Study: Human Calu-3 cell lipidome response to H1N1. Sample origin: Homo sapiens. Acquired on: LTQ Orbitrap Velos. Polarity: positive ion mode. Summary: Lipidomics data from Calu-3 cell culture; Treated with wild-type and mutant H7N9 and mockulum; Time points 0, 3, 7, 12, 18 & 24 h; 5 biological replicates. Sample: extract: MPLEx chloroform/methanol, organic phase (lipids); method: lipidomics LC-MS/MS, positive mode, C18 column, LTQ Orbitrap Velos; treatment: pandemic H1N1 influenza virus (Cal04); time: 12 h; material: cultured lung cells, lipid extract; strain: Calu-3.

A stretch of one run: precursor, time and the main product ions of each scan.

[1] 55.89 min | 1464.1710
718.674 = 768 / 719.643 = 806 / 720.645 = 399 / 732.656 = 116 / 733.666 = 109 / 744.672 = 891 / 745.642 = 999 / 746.641 = 262 / 758.666 = 150 / 759.678 = 133

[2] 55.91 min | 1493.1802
718.610 = 901 / 719.611 = 318 / 732.621 = 191 / 744.615 = 154 / 745.686 = 121 / 746.650 = 95 / 748.646 = 173 / 774.623 = 999 / 775.622 = 402 / 788.665 = 137

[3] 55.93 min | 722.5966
125.000 = 24 / 184.073 = 999 / 185.077 = 257 / 186.078 = 110

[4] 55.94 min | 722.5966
184.022 = 999 / 185.045 = 330 / 186.071 = 229 / 380.423 = 78 / 450.430 = 143 / 482.505 = 160 / 576.779 = 62 / 598.639 = 135 / 599.409 = 33 / 623.402 = 66

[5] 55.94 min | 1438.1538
718.600 = 999 / 719.583 = 753 / 720.586 = 862 / 732.582 = 186 / 733.597 = 108 / 734.575 = 111 / 901.765 = 114 / 902.679 = 64 / 903.718 = 60 / 1379.169 = 52

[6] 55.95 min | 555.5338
496.475 = 43 / 537.637 = 999 / 538.313 = 105

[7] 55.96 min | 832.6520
184.003 = 172 / 550.290 = 187 / 552.331 = 76 / 649.472 = 999 / 669.807 = 179 / 677.274 = 156 / 757.621 = 85 / 773.551 = 275 / 774.533 = 109 / 789.577 = 309

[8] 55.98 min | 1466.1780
719.776 = 124 / 720.635 = 999 / 721.646 = 975 / 722.637 = 321 / 734.681 = 116 / 735.735 = 160 / 744.600 = 502 / 745.661 = 675 / 746.616 = 340 / 759.700 = 154

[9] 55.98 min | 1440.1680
718.591 = 240 / 719.625 = 345 / 720.609 = 999 / 721.582 = 465 / 722.669 = 114 / 732.700 = 56 / 734.630 = 133 / 735.610 = 50 / 903.757 = 86 / 1381.134 = 60

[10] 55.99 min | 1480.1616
718.617 = 424 / 719.576 = 459 / 720.601 = 999 / 721.569 = 236 / 734.640 = 257 / 745.586 = 213 / 758.621 = 210 / 759.641 = 250 / 760.616 = 941 / 761.609 = 577

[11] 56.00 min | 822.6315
183.985 = 999 / 185.041 = 65 / 186.106 = 34 / 555.357 = 43 / 639.536 = 155 / 763.524 = 777

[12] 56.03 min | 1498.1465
106.886 = 39 / 184.073 = 999 / 185.077 = 124 / 186.077 = 43 / 198.089 = 78 / 1246.592 = 35 / 1268.517 = 52 / 1297.201 = 62 / 1298.350 = 101 / 1491.211 = 38

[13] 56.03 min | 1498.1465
720.616 = 448 / 721.698 = 999 / 722.671 = 844 / 723.746 = 477 / 775.639 = 466 / 776.604 = 459 / 777.741 = 422 / 1125.710 = 648 / 1137.225 = 599 / 1138.082 = 605

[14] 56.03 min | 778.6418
124.999 = 35 / 184.073 = 999 / 185.077 = 299 / 186.077 = 307 / 187.081 = 71 / 324.354 = 28 / 359.910 = 28 / 389.305 = 37 / 490.579 = 31 / 509.906 = 32

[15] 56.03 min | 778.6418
184.147 = 218 / 186.121 = 253 / 389.362 = 261 / 390.282 = 999 / 391.475 = 131 / 392.361 = 433 / 637.583 = 683 / 646.084 = 109 / 719.595 = 282 / 760.734 = 555

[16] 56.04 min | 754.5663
95.086 = 45 / 121.101 = 46 / 267.288 = 60 / 364.262 = 146 / 365.264 = 185 / 366.267 = 97 / 389.305 = 489 / 390.308 = 999 / 391.311 = 727 / 695.500 = 66

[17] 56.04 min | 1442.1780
719.919 = 61 / 720.636 = 649 / 721.622 = 999 / 722.626 = 379 / 734.725 = 53 / 735.735 = 117 / 736.741 = 56 / 903.678 = 62 / 904.799 = 147 / 1383.235 = 80

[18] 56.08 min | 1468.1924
720.592 = 724 / 721.640 = 999 / 722.623 = 633 / 723.623 = 240 / 735.655 = 149 / 745.649 = 165 / 746.624 = 690 / 747.626 = 895 / 748.611 = 470 / 761.674 = 148

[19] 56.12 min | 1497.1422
720.761 = 586 / 721.697 = 914 / 722.741 = 695 / 774.672 = 293 / 775.704 = 607 / 776.801 = 701 / 1124.299 = 397 / 1125.290 = 395 / 1136.454 = 999 / 1137.640 = 630

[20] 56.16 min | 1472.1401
720.709 = 999 / 721.620 = 433 / 722.704 = 911 / 723.719 = 614 / 748.777 = 454 / 749.798 = 463 / 750.837 = 224 / 1111.669 = 594 / 1112.547 = 852 / 1113.931 = 473

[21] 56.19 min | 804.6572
173.069 = 32 / 184.073 = 999 / 185.077 = 190 / 186.078 = 177 / 307.107 = 40 / 388.777 = 43 / 425.817 = 33 / 646.376 = 34 / 646.476 = 35 / 752.578 = 41

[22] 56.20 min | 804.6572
184.024 = 522 / 495.153 = 201 / 549.544 = 398 / 605.722 = 577 / 619.664 = 800 / 621.663 = 339 / 624.615 = 378 / 663.524 = 212 / 745.566 = 999 / 746.489 = 557

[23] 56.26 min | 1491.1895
720.640 = 63 / 721.653 = 74 / 744.653 = 112 / 745.740 = 185 / 746.638 = 999 / 747.635 = 267 / 748.630 = 56 / 760.675 = 158 / 771.664 = 57 / 929.706 = 88

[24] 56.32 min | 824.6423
183.964 = 999 / 185.062 = 289 / 186.063 = 85 / 509.396 = 105 / 639.503 = 91 / 644.656 = 73 / 662.758 = 90 / 666.134 = 45 / 765.586 = 177 / 806.656 = 46

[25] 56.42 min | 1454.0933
707.815 = 153 / 720.635 = 999 / 721.671 = 583 / 722.697 = 130 / 732.755 = 508 / 733.795 = 310 / 734.725 = 265 / 746.630 = 179 / 747.752 = 339 / 748.724 = 341

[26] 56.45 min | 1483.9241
184.073 = 999 / 185.077 = 134 / 271.087 = 52 / 585.358 = 55 / 647.497 = 51 / 787.545 = 50 / 1183.373 = 56 / 1232.910 = 67 / 1269.010 = 64 / 1297.697 = 179

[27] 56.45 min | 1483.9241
720.722 = 315 / 721.681 = 999 / 722.644 = 254 / 735.601 = 238 / 747.579 = 338 / 748.919 = 168 / 761.645 = 318 / 762.657 = 493 / 763.641 = 207 / 946.618 = 214

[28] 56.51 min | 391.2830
293.366 = 380 / 294.284 = 999 / 320.066 = 41

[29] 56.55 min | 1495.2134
746.669 = 530 / 747.662 = 999 / 748.656 = 858 / 749.661 = 292 / 760.788 = 77 / 761.684 = 172 / 762.661 = 134 / 930.817 = 82 / 931.783 = 83 / 1436.297 = 64

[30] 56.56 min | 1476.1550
184.073 = 999 / 546.019 = 84 / 819.276 = 78 / 872.781 = 74 / 904.155 = 80 / 1059.675 = 80 / 1193.870 = 99 / 1246.345 = 75 / 1298.078 = 235 / 1298.606 = 204

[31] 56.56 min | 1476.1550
720.751 = 237 / 730.641 = 423 / 732.595 = 999 / 744.786 = 926 / 745.592 = 180 / 746.761 = 557 / 747.693 = 168 / 756.727 = 281 / 773.848 = 160 / 915.589 = 242

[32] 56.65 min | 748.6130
184.033 = 999 / 185.019 = 283 / 186.024 = 111

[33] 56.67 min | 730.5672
95.086 = 27 / 184.073 = 575 / 292.299 = 27 / 293.302 = 32 / 339.289 = 620 / 340.293 = 999 / 341.296 = 605 / 390.277 = 101 / 391.279 = 159 / 392.283 = 90

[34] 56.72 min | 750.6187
120.966 = 64 / 125.000 = 30 / 164.008 = 74 / 184.073 = 999 / 185.077 = 413 / 186.078 = 412 / 187.081 = 88 / 441.237 = 22 / 609.523 = 26 / 707.499 = 35

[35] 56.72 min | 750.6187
184.000 = 396 / 185.020 = 183 / 185.994 = 217 / 187.062 = 50 / 364.315 = 55 / 412.232 = 102 / 413.217 = 68 / 627.563 = 51 / 707.518 = 999 / 708.565 = 106

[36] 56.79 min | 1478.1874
324.939 = 55 / 716.593 = 216 / 732.353 = 138 / 733.841 = 73 / 735.719 = 54 / 745.762 = 40 / 746.742 = 999 / 760.769 = 115 / 929.668 = 386 / 1460.965 = 138

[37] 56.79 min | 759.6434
184.027 = 999 / 295.346 = 29 / 495.351 = 25 / 504.172 = 27 / 605.720 = 44 / 618.644 = 596 / 730.931 = 33 / 741.744 = 190

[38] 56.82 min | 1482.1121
720.738 = 464 / 721.614 = 559 / 734.672 = 593 / 735.717 = 363 / 746.672 = 539 / 747.650 = 999 / 748.753 = 321 / 760.697 = 247 / 761.647 = 595 / 762.798 = 220

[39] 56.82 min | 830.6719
184.022 = 999 / 184.804 = 146 / 464.492 = 287 / 549.542 = 250 / 574.527 = 126 / 645.745 = 172 / 756.070 = 121 / 771.750 = 169 / 772.521 = 160 / 787.765 = 203

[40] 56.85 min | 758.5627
184.079 = 552 / 292.326 = 45 / 294.307 = 999 / 448.388 = 41 / 561.654 = 53 / 604.756 = 51 / 634.555 = 37 / 635.568 = 40 / 715.569 = 86 / 740.868 = 55

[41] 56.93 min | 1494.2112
746.670 = 885 / 747.636 = 999 / 748.629 = 287 / 760.716 = 147 / 761.666 = 179 / 762.727 = 50 / 773.753 = 56 / 929.690 = 65 / 930.757 = 87 / 1435.167 = 48

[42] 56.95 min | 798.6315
183.969 = 999 / 185.083 = 289 / 186.029 = 88 / 591.692 = 90 / 657.641 = 152 / 676.813 = 66 / 739.563 = 289 / 755.667 = 250 / 756.520 = 84 / 780.680 = 156

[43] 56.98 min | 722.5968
184.073 = 999 / 185.077 = 257 / 186.078 = 106

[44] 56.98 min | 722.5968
184.025 = 999 / 185.030 = 284 / 186.029 = 107

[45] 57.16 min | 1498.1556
747.787 = 455 / 748.857 = 151 / 749.749 = 999 / 750.890 = 394 / 770.462 = 434 / 775.705 = 349 / 892.624 = 211 / 933.019 = 166 / 933.941 = 120 / 1437.918 = 155

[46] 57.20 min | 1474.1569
392.387 = 139 / 581.642 = 177 / 605.676 = 284 / 629.778 = 132 / 630.734 = 239 / 704.711 = 448 / 729.947 = 172 / 746.750 = 999 / 753.777 = 280 / 772.880 = 699

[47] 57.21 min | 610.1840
149.045 = 161 / 221.084 = 284 / 239.095 = 123 / 281.051 = 159 / 285.010 = 263 / 299.062 = 173 / 355.070 = 999 / 400.984 = 119 / 415.037 = 92 / 418.995 = 67

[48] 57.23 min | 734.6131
184.099 = 373 / 185.074 = 102 / 266.268 = 212 / 294.281 = 999 / 295.331 = 775 / 296.342 = 134 / 297.175 = 96 / 589.477 = 700 / 610.444 = 111 / 611.582 = 742

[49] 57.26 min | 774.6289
184.000 = 999 / 185.068 = 257 / 186.023 = 78 / 414.337 = 23 / 633.538 = 53 / 731.463 = 217

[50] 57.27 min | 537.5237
141.104 = 90 / 155.134 = 132 / 169.203 = 270 / 217.154 = 64 / 225.215 = 434 / 239.058 = 257 / 263.254 = 395 / 281.238 = 999 / 297.265 = 639 / 520.270 = 187

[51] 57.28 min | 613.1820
149.045 = 782 / 221.085 = 692 / 222.084 = 497 / 285.010 = 722 / 286.010 = 749 / 287.007 = 746 / 288.007 = 430 / 356.070 = 706 / 357.068 = 870 / 358.068 = 999

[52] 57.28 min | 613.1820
221.123 = 61 / 282.117 = 64 / 283.138 = 77 / 355.058 = 392 / 356.141 = 892 / 357.097 = 711 / 358.138 = 999 / 373.206 = 109 / 580.258 = 154 / 596.347 = 88

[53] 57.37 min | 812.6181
184.059 = 999 / 185.150 = 54 / 487.283 = 146 / 488.407 = 70 / 528.448 = 65 / 627.787 = 74 / 629.644 = 123 / 725.626 = 138 / 752.557 = 112 / 753.632 = 884

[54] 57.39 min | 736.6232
125.000 = 28 / 146.982 = 71 / 184.073 = 999 / 185.077 = 238 / 186.078 = 90 / 292.300 = 26 / 294.316 = 117 / 295.319 = 106

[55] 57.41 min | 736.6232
169.130 = 44 / 184.058 = 50 / 296.230 = 63 / 320.280 = 80 / 589.699 = 157 / 590.633 = 999 / 591.626 = 226 / 611.684 = 153 / 612.607 = 983 / 613.611 = 364

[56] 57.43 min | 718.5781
184.080 = 999 / 450.905 = 41 / 687.053 = 187 / 696.693 = 104 / 708.819 = 161

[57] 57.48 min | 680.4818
153.130 = 245 / 261.143 = 640 / 307.120 = 542 / 504.615 = 370 / 534.424 = 543 / 539.649 = 359 / 647.140 = 442 / 661.933 = 999 / 662.616 = 545 / 670.505 = 578

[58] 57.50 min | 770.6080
184.019 = 999 / 502.395 = 82 / 504.425 = 25 / 629.639 = 113 / 711.575 = 119

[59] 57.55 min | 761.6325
184.005 = 999 / 184.976 = 164 / 564.650 = 61 / 581.615 = 73 / 582.559 = 283 / 726.643 = 23

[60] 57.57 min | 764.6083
184.049 = 999 / 185.034 = 700 / 186.129 = 80 / 345.385 = 75 / 584.793 = 266 / 602.802 = 165 / 666.505 = 450 / 669.274 = 113 / 746.438 = 163 / 764.607 = 444

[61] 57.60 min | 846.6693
184.120 = 391 / 464.495 = 66 / 466.520 = 74 / 663.622 = 90 / 705.707 = 999 / 706.666 = 72 / 720.629 = 70 / 786.666 = 240 / 787.628 = 950 / 828.719 = 102

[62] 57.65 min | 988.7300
391.159 = 134 / 504.578 = 127 / 538.604 = 187 / 544.153 = 135 / 646.815 = 406 / 649.252 = 123 / 713.570 = 131 / 760.580 = 107 / 928.618 = 323 / 970.757 = 999

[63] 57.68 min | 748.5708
184.025 = 234 / 185.076 = 59 / 605.593 = 78 / 606.605 = 116 / 607.585 = 999

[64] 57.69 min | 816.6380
184.018 = 999 / 185.002 = 317 / 186.134 = 116 / 432.282 = 35 / 505.385 = 51 / 631.681 = 83 / 718.641 = 83 / 757.619 = 245 / 798.898 = 49 / 816.632 = 164

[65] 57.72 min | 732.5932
184.096 = 950 / 266.330 = 214 / 268.282 = 255 / 366.072 = 134 / 448.732 = 49 / 587.841 = 243 / 609.685 = 999 / 634.829 = 161 / 687.708 = 367 / 722.743 = 199

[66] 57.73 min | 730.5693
184.073 = 999 / 337.273 = 133 / 338.277 = 213 / 339.283 = 114 / 340.292 = 101 / 341.296 = 44 / 365.303 = 81 / 366.308 = 114 / 367.311 = 78 / 589.554 = 300

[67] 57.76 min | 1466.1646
719.703 = 172 / 720.659 = 999 / 721.746 = 206 / 734.782 = 283 / 746.773 = 715 / 747.720 = 286 / 788.240 = 76 / 835.842 = 82 / 929.774 = 93 / 1409.307 = 85

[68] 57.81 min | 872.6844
184.072 = 163 / 308.214 = 121 / 464.569 = 999 / 476.059 = 217 / 504.818 = 902 / 813.935 = 377 / 829.615 = 198 / 867.168 = 296

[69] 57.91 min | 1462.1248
378.356 = 57 / 575.635 = 86 / 605.672 = 999 / 716.633 = 334 / 718.678 = 224 / 744.630 = 55 / 746.585 = 818 / 772.598 = 117 / 982.904 = 143 / 1462.116 = 114

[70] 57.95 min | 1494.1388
605.582 = 136 / 606.560 = 154 / 720.592 = 180 / 721.630 = 190 / 746.633 = 829 / 747.613 = 999 / 748.617 = 235 / 761.607 = 160 / 772.639 = 222 / 773.732 = 224

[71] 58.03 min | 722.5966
125.000 = 24 / 184.073 = 999 / 185.077 = 254 / 186.078 = 107

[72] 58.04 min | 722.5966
183.981 = 378 / 383.290 = 417 / 576.542 = 751 / 577.656 = 999 / 597.736 = 337 / 598.640 = 400 / 599.878 = 335 / 677.653 = 373 / 697.781 = 291 / 703.592 = 299

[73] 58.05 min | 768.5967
627.694 = 154 / 670.500 = 30 / 709.507 = 999 / 725.634 = 185

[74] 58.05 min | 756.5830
146.982 = 150 / 184.073 = 999 / 363.290 = 263 / 364.292 = 457 / 365.296 = 275 / 392.325 = 169 / 393.328 = 131 / 551.543 = 143 / 697.514 = 449 / 756.587 = 178

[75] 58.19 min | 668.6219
283.263 = 980 / 311.295 = 999 / 327.175 = 28 / 668.620 = 114

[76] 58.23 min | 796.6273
184.009 = 999 / 528.433 = 35 / 655.595 = 336 / 736.555 = 27 / 737.544 = 136

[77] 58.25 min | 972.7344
612.719 = 71 / 617.774 = 99 / 629.642 = 173 / 630.674 = 919 / 647.708 = 173 / 648.674 = 748 / 810.748 = 154 / 914.631 = 74 / 954.150 = 94 / 954.903 = 999

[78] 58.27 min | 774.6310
184.022 = 999 / 185.006 = 230 / 186.028 = 78 / 633.651 = 107 / 731.590 = 46

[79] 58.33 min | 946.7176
309.280 = 153 / 423.366 = 112 / 438.225 = 230 / 518.492 = 164 / 604.685 = 337 / 622.601 = 331 / 784.795 = 478 / 862.460 = 349 / 886.740 = 999 / 927.985 = 112

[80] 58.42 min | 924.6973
447.941 = 262 / 449.455 = 437 / 482.388 = 244 / 491.589 = 517 / 538.522 = 317 / 614.486 = 999 / 866.119 = 506 / 906.671 = 390 / 918.776 = 323 / 922.651 = 270

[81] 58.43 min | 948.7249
385.188 = 770 / 492.395 = 640 / 502.523 = 412 / 503.589 = 627 / 514.680 = 356 / 662.682 = 812 / 746.566 = 797 / 767.057 = 378 / 825.769 = 614 / 930.866 = 999

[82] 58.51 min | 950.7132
687.782 = 330 / 768.709 = 366 / 827.587 = 278 / 836.744 = 426 / 890.623 = 588 / 891.406 = 280 / 892.460 = 428 / 920.072 = 566 / 932.645 = 999 / 942.032 = 456

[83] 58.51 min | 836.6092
95.086 = 70 / 97.101 = 39 / 109.101 = 44 / 121.101 = 37 / 125.000 = 55 / 146.982 = 999 / 184.073 = 905 / 467.253 = 44 / 631.566 = 218 / 653.546 = 173

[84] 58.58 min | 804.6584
184.049 = 276 / 186.180 = 228 / 343.242 = 279 / 367.325 = 300 / 385.300 = 252 / 477.351 = 252 / 553.200 = 300 / 624.614 = 553 / 670.443 = 452 / 706.761 = 999

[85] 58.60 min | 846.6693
184.049 = 181 / 464.372 = 121 / 490.398 = 52 / 661.653 = 112 / 663.612 = 155 / 690.923 = 89 / 705.767 = 120 / 723.733 = 110 / 787.510 = 999 / 803.594 = 91

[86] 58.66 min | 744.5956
183.994 = 999 / 365.288 = 24 / 504.520 = 111 / 603.514 = 51 / 648.707 = 23 / 684.537 = 112 / 685.620 = 95 / 700.974 = 21 / 727.761 = 39 / 737.196 = 22

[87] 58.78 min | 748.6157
184.040 = 999 / 185.020 = 246 / 186.023 = 86 / 563.578 = 85 / 605.649 = 43 / 606.595 = 43 / 607.610 = 463

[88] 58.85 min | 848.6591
125.000 = 28 / 184.073 = 999 / 848.658 = 620

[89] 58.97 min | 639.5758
95.086 = 20 / 283.263 = 999 / 284.267 = 693 / 311.295 = 938 / 312.298 = 769 / 313.254 = 24

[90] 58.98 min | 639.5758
211.129 = 269 / 260.236 = 471 / 307.184 = 999 / 309.255 = 452 / 345.417 = 262 / 401.324 = 633 / 541.093 = 775 / 609.271 = 242 / 618.285 = 348 / 630.099 = 234

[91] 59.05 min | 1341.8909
622.443 = 81 / 631.583 = 103 / 652.942 = 181 / 741.021 = 115 / 1082.635 = 126 / 1119.782 = 99 / 1159.754 = 106 / 1298.907 = 109 / 1323.875 = 999 / 1324.750 = 155

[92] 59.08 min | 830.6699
184.071 = 999 / 385.434 = 356 / 547.164 = 488 / 771.723 = 93 / 786.725 = 165 / 812.170 = 535 / 822.227 = 243

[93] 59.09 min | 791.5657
125.000 = 23 / 184.073 = 999 / 185.077 = 329 / 186.077 = 220 / 187.082 = 25

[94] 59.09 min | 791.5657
183.983 = 999 / 185.028 = 429 / 186.075 = 166 / 386.357 = 87 / 505.293 = 102 / 606.711 = 285 / 693.574 = 381 / 732.626 = 128 / 748.052 = 82 / 748.666 = 80

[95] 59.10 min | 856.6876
184.105 = 999 / 472.453 = 166 / 478.556 = 525 / 492.432 = 157 / 512.404 = 283 / 568.167 = 151 / 573.410 = 146 / 797.607 = 702 / 813.446 = 153 / 838.615 = 513

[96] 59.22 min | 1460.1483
364.236 = 83 / 392.335 = 204 / 589.582 = 174 / 730.630 = 999 / 1265.927 = 37 / 1410.502 = 172 / 1429.350 = 296 / 1452.508 = 176 / 1457.504 = 233

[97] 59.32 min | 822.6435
183.991 = 999 / 508.484 = 31 / 554.385 = 98 / 639.538 = 22 / 681.645 = 38 / 762.582 = 56 / 763.567 = 108

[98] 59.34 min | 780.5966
392.294 = 999 / 534.447 = 67 / 629.554 = 129 / 639.558 = 67 / 694.623 = 74 / 719.245 = 54 / 721.645 = 748 / 737.665 = 334 / 761.221 = 56 / 762.667 = 87

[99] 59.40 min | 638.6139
283.263 = 981 / 311.295 = 999 / 638.608 = 274

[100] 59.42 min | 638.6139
268.303 = 26 / 271.176 = 31 / 283.311 = 719 / 284.092 = 42 / 311.291 = 999 / 328.372 = 61 / 356.375 = 53 / 594.545 = 30 / 616.265 = 47

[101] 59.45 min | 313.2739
109.120 = 159 / 111.153 = 76 / 123.126 = 134 / 125.104 = 40 / 137.169 = 137 / 151.135 = 56 / 165.195 = 47 / 221.181 = 77 / 239.207 = 841 / 257.255 = 999

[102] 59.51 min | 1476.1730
392.353 = 123 / 589.578 = 56 / 604.971 = 71 / 605.620 = 889 / 730.656 = 386 / 732.480 = 39 / 744.700 = 39 / 746.615 = 999 / 772.815 = 68 / 996.866 = 72

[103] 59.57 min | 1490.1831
718.585 = 881 / 730.732 = 100 / 744.616 = 634 / 746.751 = 793 / 758.655 = 252 / 760.669 = 120 / 772.610 = 999 / 773.624 = 135 / 786.745 = 106 / 927.916 = 108

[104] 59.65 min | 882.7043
184.107 = 333 / 478.422 = 999 / 577.590 = 235 / 590.571 = 433 / 697.791 = 351 / 699.494 = 305 / 773.607 = 241 / 776.826 = 250 / 822.576 = 449 / 823.703 = 589

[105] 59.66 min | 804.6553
184.075 = 999 / 184.984 = 218 / 420.349 = 390 / 663.568 = 199 / 673.050 = 168 / 680.944 = 216 / 706.859 = 130 / 745.529 = 141 / 761.694 = 468 / 786.683 = 222

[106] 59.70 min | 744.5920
183.989 = 999 / 184.913 = 28 / 406.403 = 34 / 480.491 = 30 / 481.446 = 90 / 504.500 = 235 / 683.623 = 54 / 684.472 = 78 / 685.355 = 28 / 726.689 = 54

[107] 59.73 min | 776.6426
125.000 = 28 / 184.073 = 999 / 185.077 = 235 / 186.077 = 106 / 652.600 = 44

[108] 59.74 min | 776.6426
183.993 = 999 / 184.993 = 318 / 185.992 = 154 / 591.692 = 37 / 652.608 = 369 / 653.264 = 22 / 733.512 = 29

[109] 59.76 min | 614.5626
97.950 = 189 / 247.915 = 179 / 264.268 = 761 / 265.271 = 999 / 266.288 = 227 / 302.987 = 175 / 335.331 = 188 / 336.986 = 182 / 375.400 = 207 / 455.464 = 179

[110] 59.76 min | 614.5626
264.326 = 247 / 265.237 = 300 / 266.259 = 199 / 313.243 = 332 / 314.255 = 409 / 315.383 = 295 / 340.375 = 368 / 579.604 = 816 / 596.725 = 282 / 597.553 = 999

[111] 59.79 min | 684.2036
149.045 = 340 / 221.084 = 413 / 225.043 = 326 / 239.095 = 169 / 285.010 = 224 / 299.062 = 166 / 341.018 = 724 / 355.070 = 643 / 359.028 = 999 / 429.089 = 395

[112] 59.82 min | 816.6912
125.000 = 29 / 184.073 = 999 / 185.077 = 252 / 186.078 = 146

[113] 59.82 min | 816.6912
183.980 = 999 / 185.009 = 298 / 186.027 = 151 / 187.090 = 33 / 631.568 = 50 / 757.513 = 82 / 773.647 = 31 / 798.722 = 224 / 807.839 = 32

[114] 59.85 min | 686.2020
149.045 = 654 / 221.084 = 638 / 341.017 = 669 / 343.015 = 741 / 355.069 = 599 / 357.067 = 587 / 359.028 = 865 / 360.028 = 525 / 361.026 = 999 / 431.086 = 494

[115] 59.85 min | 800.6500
184.099 = 999 / 185.008 = 87 / 461.556 = 39 / 511.483 = 67 / 534.519 = 52 / 676.448 = 69 / 781.784 = 114 / 798.096 = 25 / 800.657 = 620

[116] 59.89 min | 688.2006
149.045 = 528 / 221.084 = 380 / 223.080 = 390 / 343.015 = 701 / 357.067 = 604 / 359.032 = 343 / 360.029 = 388 / 361.026 = 999 / 362.026 = 455 / 363.024 = 376

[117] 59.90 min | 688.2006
275.165 = 110 / 343.022 = 213 / 357.321 = 137 / 358.143 = 203 / 429.700 = 213 / 431.195 = 497 / 432.072 = 521 / 433.077 = 999 / 656.168 = 75 / 677.415 = 93

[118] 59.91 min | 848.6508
184.065 = 999 / 526.294 = 29 / 643.744 = 31 / 664.393 = 29 / 665.637 = 61 / 788.577 = 91 / 789.549 = 526 / 809.750 = 23 / 830.778 = 59 / 839.281 = 35
